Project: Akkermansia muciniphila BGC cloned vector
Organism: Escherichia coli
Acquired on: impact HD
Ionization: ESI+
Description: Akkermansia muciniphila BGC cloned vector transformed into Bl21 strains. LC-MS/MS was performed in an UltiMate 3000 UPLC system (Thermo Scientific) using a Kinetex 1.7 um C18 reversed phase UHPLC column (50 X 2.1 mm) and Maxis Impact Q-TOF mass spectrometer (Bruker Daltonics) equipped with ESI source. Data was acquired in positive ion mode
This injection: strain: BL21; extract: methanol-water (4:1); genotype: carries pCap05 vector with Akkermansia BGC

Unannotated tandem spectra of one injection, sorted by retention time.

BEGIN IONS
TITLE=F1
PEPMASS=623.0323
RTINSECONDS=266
623.0326 100
540.0054 90
558.0165 28
477.9905 28
393.9721 20
475.9925 18
455.9879 15
413.9793 11
541.0074 10
351.9600 10
415.9720 10
331.9550 9
457.9850 6
353.9550 4
478.9874 4
559.0225 4
333.9474 4
289.9430 4
END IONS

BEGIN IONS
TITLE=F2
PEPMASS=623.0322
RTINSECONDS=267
623.0320 100
540.0060 84
477.9884 40
558.0179 30
393.9704 21
475.9941 18
455.9898 17
415.9738 14
413.9772 12
331.9534 11
541.0081 10
457.9860 6
351.9582 6
269.9368 6
289.9427 6
478.9862 5
290.9268 5
329.9549 4
END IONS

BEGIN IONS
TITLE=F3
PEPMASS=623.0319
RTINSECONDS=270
623.0317 100
540.0052 80
558.0150 29
477.9897 28
475.9931 19
393.9693 18
455.9878 14
415.9713 11
413.9767 11
331.9537 10
541.0090 9
351.9591 7
457.9818 6
289.9421 5
398.2437 5
333.9501 4
559.0174 4
387.2427 4
END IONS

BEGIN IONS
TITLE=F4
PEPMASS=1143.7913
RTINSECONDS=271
376.2600 100
393.2865 28
377.2631 23
394.2776 11
END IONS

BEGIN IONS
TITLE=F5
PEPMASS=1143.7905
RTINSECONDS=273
376.2598 100
393.2870 31
377.2635 23
394.2800 10
END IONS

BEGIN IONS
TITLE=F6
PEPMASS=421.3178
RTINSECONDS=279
376.2600 100
377.2622 27
302.1857 11
394.2694 10
293.1877 9
292.2003 5
END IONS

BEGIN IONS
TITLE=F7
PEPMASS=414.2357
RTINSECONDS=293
414.2357 100
396.2258 37
397.2322 5
119.0850 4
END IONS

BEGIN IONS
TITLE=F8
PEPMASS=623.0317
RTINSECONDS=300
623.0316 100
540.0070 94
477.9897 39
558.0172 31
475.9949 23
393.9691 20
455.9877 17
413.9774 14
415.9740 13
331.9547 12
541.0074 11
351.9600 9
289.9431 8
457.9819 5
395.9680 5
478.9935 4
274.9329 4
291.9391 4
END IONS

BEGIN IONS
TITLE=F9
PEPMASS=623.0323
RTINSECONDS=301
623.0330 100
540.0067 95
477.9893 35
558.0165 29
475.9936 21
393.9699 20
455.9878 16
413.9769 13
541.0101 11
415.9709 11
331.9539 10
351.9579 6
457.9839 6
269.9375 5
353.9545 4
289.9426 4
395.9664 4
END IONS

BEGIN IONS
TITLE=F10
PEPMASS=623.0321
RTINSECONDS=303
623.0331 100
540.0056 91
477.9894 36
558.0161 33
475.9945 23
393.9707 20
455.9882 17
415.9724 12
413.9762 12
331.9535 12
351.9616 8
541.0103 7
457.9831 6
559.0200 6
289.9444 5
291.9406 5
395.9657 5
391.9761 4
END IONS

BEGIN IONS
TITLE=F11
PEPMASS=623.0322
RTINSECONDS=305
623.0330 100
540.0059 90
477.9896 34
558.0161 27
475.9936 21
393.9704 20
455.9877 15
413.9758 12
415.9729 11
541.0084 10
331.9549 8
289.9443 6
457.9853 6
351.9597 5
478.9905 5
329.9581 5
290.9256 5
353.9553 5
END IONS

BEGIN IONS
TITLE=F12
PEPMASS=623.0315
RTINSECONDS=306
623.0320 100
540.0060 93
477.9885 34
558.0175 29
475.9942 23
393.9712 16
455.9862 15
413.9764 14
415.9722 12
331.9519 11
541.0102 11
351.9613 8
289.9436 6
457.9834 5
353.9563 4
373.9653 4
478.9815 4
END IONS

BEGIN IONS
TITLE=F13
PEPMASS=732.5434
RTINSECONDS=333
184.0739 100
589.5602 21
563.5002 16
133.0857 11
590.5581 7
185.0733 7
547.3207 7
732.5447 5
END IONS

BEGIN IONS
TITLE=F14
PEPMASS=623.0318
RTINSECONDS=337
623.0314 100
540.0058 96
477.9888 37
558.0167 32
455.9871 21
393.9701 20
475.9934 18
413.9758 16
415.9720 12
331.9548 11
541.0078 11
351.9603 9
289.9430 8
457.9839 6
329.9581 5
269.9362 5
353.9563 5
478.9908 5
END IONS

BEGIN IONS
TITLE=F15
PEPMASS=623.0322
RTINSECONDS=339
623.0328 100
540.0055 81
477.9891 33
558.0157 28
455.9884 17
393.9717 17
475.9928 17
413.9781 12
415.9719 9
541.0076 9
331.9537 8
351.9594 7
289.9453 5
333.9494 5
457.9849 5
395.9639 4
373.9630 4
290.9273 4
END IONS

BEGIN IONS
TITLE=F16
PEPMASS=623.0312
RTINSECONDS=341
623.0320 100
540.0059 94
477.9876 33
558.0156 29
475.9923 21
393.9716 20
455.9871 17
541.0093 12
415.9722 11
413.9773 11
331.9529 8
351.9587 8
457.9842 6
478.9912 6
291.9385 5
333.9485 4
289.9442 4
395.9655 4
END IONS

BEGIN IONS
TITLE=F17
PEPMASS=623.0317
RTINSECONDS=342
623.0330 100
540.0057 82
558.0157 29
477.9893 29
475.9938 20
393.9688 18
455.9885 15
413.9767 13
415.9715 13
541.0089 9
331.9547 8
351.9598 6
457.9869 6
289.9437 5
311.9473 4
478.9797 4
287.9463 4
269.9366 4
END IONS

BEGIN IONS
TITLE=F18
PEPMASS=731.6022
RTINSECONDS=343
184.0747 100
589.5574 19
563.5046 15
185.0748 10
590.5558 7
97.1024 5
END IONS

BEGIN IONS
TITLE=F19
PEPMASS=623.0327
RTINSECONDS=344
623.0325 100
540.0048 85
477.9885 30
558.0167 29
475.9941 21
393.9716 20
455.9883 14
413.9779 14
415.9734 10
541.0065 10
331.9542 9
289.9439 6
351.9590 6
457.9839 6
269.9366 5
291.9379 4
373.9618 4
END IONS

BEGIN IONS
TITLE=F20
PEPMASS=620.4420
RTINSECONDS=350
540.0057 100
477.9895 35
558.0167 27
393.9710 19
475.9934 17
455.9878 17
413.9756 12
331.9551 12
415.9725 11
541.0085 10
620.4429 9
351.9599 8
289.9425 7
478.9925 6
329.9556 5
287.9478 5
353.9539 5
457.9872 4
END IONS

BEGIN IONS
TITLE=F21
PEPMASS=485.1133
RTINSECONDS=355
485.1125 100
133.0876 95
89.0622 61
END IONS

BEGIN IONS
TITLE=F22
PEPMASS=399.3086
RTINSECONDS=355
399.3080 100
398.2425 12
399.2485 4
END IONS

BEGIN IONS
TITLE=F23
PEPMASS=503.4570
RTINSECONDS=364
501.3753 100
430.3674 31
503.4564 17
123.1171 12
364.3212 10
431.3740 7
END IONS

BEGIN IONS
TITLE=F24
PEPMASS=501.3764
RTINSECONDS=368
501.3774 100
430.3701 28
123.1157 17
431.3686 7
364.3210 7
END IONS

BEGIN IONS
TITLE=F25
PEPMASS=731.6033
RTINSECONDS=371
184.0738 100
589.5554 23
590.5596 10
185.0753 7
195.0051 6
563.5015 5
END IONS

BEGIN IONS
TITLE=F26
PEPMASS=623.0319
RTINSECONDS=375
623.0312 100
540.0050 85
477.9893 32
558.0174 30
475.9926 20
393.9706 18
455.9873 15
415.9725 13
541.0093 13
331.9537 12
413.9761 11
351.9625 6
457.9828 6
353.9562 5
289.9433 5
478.9925 5
290.9259 4
395.9671 4
END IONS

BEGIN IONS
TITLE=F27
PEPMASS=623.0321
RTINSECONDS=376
623.0316 100
540.0060 82
477.9885 32
558.0150 28
393.9699 19
475.9936 17
455.9870 14
541.0089 14
413.9777 13
415.9734 12
331.9545 11
351.9598 8
353.9543 6
289.9434 6
290.9278 6
457.9841 5
291.9373 5
395.9651 4
END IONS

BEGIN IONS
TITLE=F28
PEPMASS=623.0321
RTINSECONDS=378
623.0319 100
540.0060 81
477.9894 30
558.0163 26
393.9706 15
475.9935 15
455.9868 12
413.9770 9
541.0079 9
415.9731 9
331.9532 7
351.9621 6
289.9439 6
457.9832 5
END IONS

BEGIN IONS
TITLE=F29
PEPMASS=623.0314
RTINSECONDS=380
623.0319 100
540.0059 95
477.9889 36
558.0168 32
475.9930 23
455.9879 20
393.9714 19
413.9773 15
415.9726 13
541.0087 11
331.9538 10
351.9606 8
289.9417 7
395.9645 4
457.9832 4
329.9577 4
411.9805 4
END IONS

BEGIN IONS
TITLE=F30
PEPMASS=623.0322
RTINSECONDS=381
623.0322 100
540.0067 83
477.9892 35
558.0169 32
393.9701 22
475.9924 20
455.9881 16
413.9771 13
331.9536 12
415.9720 10
541.0073 9
351.9584 7
289.9429 6
457.9853 5
373.9687 5
287.9495 4
395.9649 4
290.9272 4
END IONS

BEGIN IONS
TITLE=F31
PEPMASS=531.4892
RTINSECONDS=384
458.3987 100
531.4899 81
123.1166 64
392.3531 36
459.4033 32
460.4135 25
124.1200 8
123.0430 7
430.4013 6
393.3492 5
394.3669 5
461.4217 5
END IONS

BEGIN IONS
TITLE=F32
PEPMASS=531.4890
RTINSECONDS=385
458.3996 100
531.4885 88
123.1169 54
459.4030 46
460.4133 32
392.3543 30
394.3627 10
461.4156 9
184.8900 8
347.3237 6
393.3591 6
END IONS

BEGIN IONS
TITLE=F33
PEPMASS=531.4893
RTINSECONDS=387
458.3994 100
531.4871 99
123.1172 75
181.0489 51
459.4029 38
460.4131 31
479.2646 28
235.0603 27
207.0663 26
253.0719 24
225.0760 20
163.0754 18
161.0602 18
309.1382 17
392.3514 16
393.3593 12
209.0798 12
263.1283 12
END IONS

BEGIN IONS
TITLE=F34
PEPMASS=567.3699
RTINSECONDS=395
277.1773 100
327.1614 49
278.1828 18
567.3693 12
328.1686 7
279.1915 6
565.4057 5
284.2948 5
END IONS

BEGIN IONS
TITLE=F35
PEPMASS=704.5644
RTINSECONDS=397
184.0737 100
563.5389 19
563.5065 10
565.5259 6
185.0768 5
564.5447 5
END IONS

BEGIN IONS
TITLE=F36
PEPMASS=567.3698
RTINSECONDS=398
277.1777 100
327.1615 50
278.1799 19
279.1910 9
329.1787 8
328.1633 6
312.3300 5
120.9976 5
313.1781 5
END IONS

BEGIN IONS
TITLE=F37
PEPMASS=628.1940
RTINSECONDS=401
355.0701 100
299.0626 60
223.0637 49
285.0098 45
225.0419 33
356.0710 30
359.0289 28
357.0656 23
73.0481 18
371.1024 13
281.0508 12
226.0463 11
167.0557 10
224.0638 10
300.0641 9
429.0846 9
297.0822 8
360.0281 7
END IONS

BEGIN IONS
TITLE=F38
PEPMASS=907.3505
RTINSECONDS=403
907.3507 100
886.3760 2
887.3765 1
515.1920 1
691.2643 1
690.2496 1
END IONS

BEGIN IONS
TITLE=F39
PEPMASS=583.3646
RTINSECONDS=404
583.3635 100
277.1838 3
415.1750 3
END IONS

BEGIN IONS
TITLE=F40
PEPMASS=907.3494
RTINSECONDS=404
907.3511 100
907.5127 4
END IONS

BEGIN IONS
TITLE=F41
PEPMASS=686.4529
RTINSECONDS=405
686.4511 100
549.4879 22
133.0901 8
177.1120 8
89.0613 8
184.0707 7
210.1171 7
175.1352 6
355.0693 5
359.0400 4
429.0933 4
164.0071 4
313.1965 4
144.0771 3
430.0946 3
684.4710 3
237.2167 3
431.0846 3
END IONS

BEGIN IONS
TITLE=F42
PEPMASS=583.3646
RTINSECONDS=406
583.3642 100
401.1982 11
558.0209 6
283.2671 5
END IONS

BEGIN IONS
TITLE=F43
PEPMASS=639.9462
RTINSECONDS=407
133.0854 100
144.0768 69
89.0609 51
177.1113 46
166.0900 37
117.0910 30
284.8132 28
END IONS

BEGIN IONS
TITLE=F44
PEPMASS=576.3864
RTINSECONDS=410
576.3862 100
133.0869 7
89.0607 5
530.4337 4
177.1123 3
421.2412 3
574.3826 3
END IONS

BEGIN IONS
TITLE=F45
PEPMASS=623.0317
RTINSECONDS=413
623.0319 100
540.0069 78
477.9892 29
558.0170 25
475.9935 18
393.9720 17
415.9728 12
455.9890 12
413.9779 10
541.0089 9
331.9545 8
351.9608 8
289.9424 5
457.9813 4
478.9855 4
END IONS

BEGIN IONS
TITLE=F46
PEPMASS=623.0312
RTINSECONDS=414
623.0323 100
540.0058 75
477.9887 29
558.0150 25
475.9933 19
393.9718 17
455.9859 14
413.9777 11
415.9720 11
541.0077 9
331.9543 9
351.9595 6
289.9441 6
457.9832 5
395.9675 4
287.9482 4
END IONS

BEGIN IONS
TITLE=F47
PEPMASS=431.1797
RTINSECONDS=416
431.1799 100
429.3184 16
415.1486 6
416.1548 3
401.1241 2
END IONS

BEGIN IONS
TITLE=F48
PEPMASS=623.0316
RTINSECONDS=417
623.0325 100
540.0067 88
477.9900 32
558.0167 30
393.9695 20
475.9935 19
455.9884 16
413.9773 14
415.9731 11
541.0090 10
331.9540 10
351.9594 6
289.9440 5
457.9832 5
287.9460 4
478.9920 4
352.9450 4
353.9549 4
END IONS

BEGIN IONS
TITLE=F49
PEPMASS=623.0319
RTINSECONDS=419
623.0317 100
540.0065 89
477.9899 35
558.0163 28
393.9704 22
475.9922 18
455.9879 16
413.9777 12
331.9549 11
415.9713 10
541.0096 10
351.9615 6
289.9437 6
457.9838 5
353.9559 4
329.9570 4
395.9647 4
287.9489 4
END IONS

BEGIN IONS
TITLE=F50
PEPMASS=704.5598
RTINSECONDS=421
355.0697 100
299.0616 65
184.0747 59
359.0271 49
223.0640 46
563.5379 43
356.0707 31
285.0106 28
357.0699 26
371.1009 25
429.0892 21
564.5402 20
300.0627 18
225.0444 16
360.0289 14
281.0506 14
286.0102 13
430.0898 12
END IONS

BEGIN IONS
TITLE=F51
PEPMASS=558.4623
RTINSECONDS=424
558.4626 100
292.2009 42
209.1280 15
293.2033 11
484.3960 7
218.1317 7
541.4526 6
486.4295 5
540.4513 5
123.0459 3
END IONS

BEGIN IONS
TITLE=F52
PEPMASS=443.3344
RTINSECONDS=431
443.3345 100
184.9019 5
END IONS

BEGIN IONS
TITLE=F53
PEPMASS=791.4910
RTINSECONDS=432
791.4901 100
735.4346 7
198.9802 5
736.4310 4
788.0474 4
445.2946 3
184.0728 3
END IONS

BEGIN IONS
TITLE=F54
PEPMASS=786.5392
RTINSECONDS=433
195.0027 100
786.5397 51
591.5411 13
460.2487 9
459.2510 8
617.5573 8
117.0905 7
613.5055 7
601.5276 6
445.2244 6
196.0068 5
784.5536 5
184.0796 5
351.1035 4
END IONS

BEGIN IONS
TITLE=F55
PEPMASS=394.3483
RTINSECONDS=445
394.3456 100
134.0966 15
322.2525 14
323.2586 10
379.3138 6
END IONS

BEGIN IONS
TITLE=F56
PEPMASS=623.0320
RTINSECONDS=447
623.0322 100
540.0048 79
335.2192 56
477.9878 29
558.0173 24
385.2008 17
475.9932 17
393.9712 14
455.9869 13
415.9701 10
331.9525 9
413.9772 8
541.0087 8
336.2232 7
351.9586 7
457.9821 5
559.0170 4
END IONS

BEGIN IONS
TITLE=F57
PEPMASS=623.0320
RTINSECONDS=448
623.0319 100
540.0059 92
558.0162 33
477.9899 29
335.2204 21
475.9940 20
393.9701 18
455.9886 16
415.9707 13
413.9763 13
541.0082 9
351.9596 7
385.2041 7
331.9551 7
289.9438 6
391.9765 5
395.9644 4
457.9835 4
END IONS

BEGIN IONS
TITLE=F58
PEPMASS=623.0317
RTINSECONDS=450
623.0310 100
540.0063 91
477.9889 39
558.0172 28
393.9701 25
475.9920 21
455.9899 17
331.9555 12
413.9778 11
415.9727 10
335.2209 9
541.0115 8
351.9629 7
289.9432 6
457.9828 6
269.9383 5
125.9913 4
353.9583 4
END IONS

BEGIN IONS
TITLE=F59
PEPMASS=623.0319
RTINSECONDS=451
623.0322 100
540.0063 85
477.9885 34
558.0170 31
475.9928 21
455.9880 19
393.9705 18
413.9771 15
415.9721 12
331.9543 11
541.0106 10
351.9603 8
289.9434 6
478.9889 5
353.9554 5
395.9666 4
457.9828 4
290.9284 4
END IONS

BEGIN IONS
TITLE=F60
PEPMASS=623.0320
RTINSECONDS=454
623.0312 100
540.0063 96
558.0168 35
477.9896 29
393.9696 18
475.9918 18
455.9856 15
413.9758 14
541.0094 10
415.9727 9
331.9555 8
351.9602 7
289.9438 5
291.9386 5
353.9558 4
553.3917 4
335.2205 4
313.1798 4
END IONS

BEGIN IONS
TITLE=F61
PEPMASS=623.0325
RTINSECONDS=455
623.0312 100
540.0070 88
477.9913 35
558.0159 30
393.9695 21
455.9865 18
475.9947 18
413.9753 12
331.9541 10
415.9773 9
541.0073 8
457.9816 6
351.9626 5
289.9421 5
353.9564 4
287.9482 4
333.9517 4
END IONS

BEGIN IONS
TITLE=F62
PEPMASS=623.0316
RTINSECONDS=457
623.0314 100
540.0057 92
477.9893 33
558.0158 28
475.9937 21
393.9696 17
455.9873 16
413.9767 14
541.0087 12
331.9524 11
415.9700 11
351.9610 9
291.9401 6
289.9428 6
287.9504 5
373.9629 4
290.9290 4
457.9885 4
END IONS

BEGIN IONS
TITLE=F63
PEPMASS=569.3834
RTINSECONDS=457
569.3857 100
283.2668 9
311.2929 9
312.3297 9
89.0622 8
284.2951 7
133.0865 5
END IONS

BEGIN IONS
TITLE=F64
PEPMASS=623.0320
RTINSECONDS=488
623.0335 100
540.0087 95
477.9915 27
558.0151 25
393.9706 25
455.9875 22
415.9738 20
475.9952 16
413.9757 12
541.0042 12
331.9554 11
620.4429 10
309.9534 10
351.9608 8
619.4333 7
416.9595 5
332.9403 5
269.9352 5
END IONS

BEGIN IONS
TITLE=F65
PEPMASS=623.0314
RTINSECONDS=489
623.0316 100
540.0064 75
477.9887 37
558.0164 32
393.9714 21
455.9839 15
413.9733 13
541.0073 13
415.9733 11
331.9528 10
475.9900 8
269.9350 8
621.4357 7
457.9770 5
351.9547 5
329.9605 5
391.9762 5
332.9433 5
END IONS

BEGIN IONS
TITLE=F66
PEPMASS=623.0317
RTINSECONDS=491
623.0331 100
540.0043 83
475.9947 23
558.0151 22
393.9718 19
477.9898 18
413.9769 13
541.0091 11
455.9854 11
415.9736 7
351.9650 6
476.9981 6
457.9843 5
354.9403 5
620.4416 5
478.9879 4
542.0031 4
619.4401 4
END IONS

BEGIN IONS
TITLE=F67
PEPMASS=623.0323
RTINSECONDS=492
623.0312 100
540.0047 88
477.9924 35
558.0156 24
393.9717 22
455.9851 20
541.0052 17
413.9747 13
331.9490 12
475.9962 11
415.9725 10
621.4361 9
290.9294 9
289.9432 8
309.9498 8
351.9579 8
620.4348 7
352.9469 7
END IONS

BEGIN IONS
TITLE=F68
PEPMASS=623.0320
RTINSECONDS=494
623.0307 100
540.0045 94
477.9916 38
558.0168 32
475.9955 24
455.9901 23
393.9727 15
541.0109 12
415.9719 9
620.4479 9
309.9499 8
287.9478 8
457.9799 8
413.9812 7
289.9432 7
331.9505 7
353.9584 6
619.4358 6
END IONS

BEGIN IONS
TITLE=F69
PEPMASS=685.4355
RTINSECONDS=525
685.4354 100
END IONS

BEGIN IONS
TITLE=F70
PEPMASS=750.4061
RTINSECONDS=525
709.3806 100
710.3856 40
711.3854 38
685.4379 20
712.3784 17
495.2708 9
686.4408 8
551.3251 8
607.3891 6
608.3958 5
END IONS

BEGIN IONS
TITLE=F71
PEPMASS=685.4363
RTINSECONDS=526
685.4362 100
END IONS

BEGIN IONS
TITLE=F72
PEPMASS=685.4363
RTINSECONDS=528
685.4360 100
END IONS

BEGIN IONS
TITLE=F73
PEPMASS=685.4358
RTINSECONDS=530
685.4362 100
END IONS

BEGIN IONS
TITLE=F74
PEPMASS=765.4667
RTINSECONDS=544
765.4653 100
198.9751 62
216.9876 11
487.2447 8
226.9555 8
691.4387 6
301.2130 6
END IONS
